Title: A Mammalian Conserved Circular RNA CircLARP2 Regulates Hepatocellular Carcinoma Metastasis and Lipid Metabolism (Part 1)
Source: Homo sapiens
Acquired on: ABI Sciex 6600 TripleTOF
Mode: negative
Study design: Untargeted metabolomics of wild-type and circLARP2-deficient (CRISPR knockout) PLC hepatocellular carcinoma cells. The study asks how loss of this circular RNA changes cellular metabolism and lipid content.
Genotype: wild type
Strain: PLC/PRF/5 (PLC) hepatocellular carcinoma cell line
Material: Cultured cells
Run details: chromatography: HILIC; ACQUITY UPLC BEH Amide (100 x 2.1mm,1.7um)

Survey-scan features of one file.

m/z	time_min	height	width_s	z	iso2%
1433.0344	17.30	8.2e5	11	1	15
1460.0539	17.30	3.0e5	11	1	9
891.7248	17.30	1.5e5	10	-	-
892.7283	17.30	1.3e5	10	1	29
927.7695	17.32	2.7e5	8	1	-
1485.0661	17.32	1.6e5	11	1	-
351.2530	17.35	1.3e5	23	-	-
1149.9563	17.35	9.5e4	10	1	40
1191.9282	17.39	3.6e5	8	1	30
1165.9125	17.39	3.2e5	5	1	33
238.9322	17.39	2.0e5	14	-	-
306.9201	17.39	1.8e5	14	-	-
323.2215	17.39	1.5e5	29	1	12
218.9826	17.39	1.2e5	30	-	-
1259.9154	17.39	1.1e5	5	1	36
1233.9000	17.39	1.1e5	4	1	-
1113.9091	17.39	9.7e4	8	1	77
446.9074	17.39	9.6e4	13	-	-
1087.8955	17.41	1.2e5	6	1	42
1132.8720	17.43	1.8e5	7	1	-
233.9310	17.43	1.5e5	297	-	-
959.7742	17.43	1.1e5	5	1	-
889.7536	17.44	4.0e5	6	1	21
915.7695	17.44	3.4e5	6	1	19
933.7591	17.44	2.5e5	5	1	-
863.7379	17.44	1.4e5	6	1	-
907.7435	17.44	1.1e5	5	1	-
979.8004	17.46	1.2e5	9	1	29
452.9245	17.48	2.7e5	9	-	-
226.9666	17.48	2.0e5	64	1	-
294.9543	17.48	1.2e5	82	1	14
362.9422	17.48	1.2e5	64	1	14
953.7854	17.48	1.1e5	11	1	-
242.9441	17.50	1.2e6	85	1	-
384.9367	17.50	4.6e5	13	-	-
378.9197	17.50	3.9e5	15	1	-
930.8530	17.50	3.5e5	7	1	23
203.0603	17.50	2.9e5	97	1	-
956.8686	17.50	2.5e5	7	1	-
264.9352	17.50	1.6e5	14	-	-
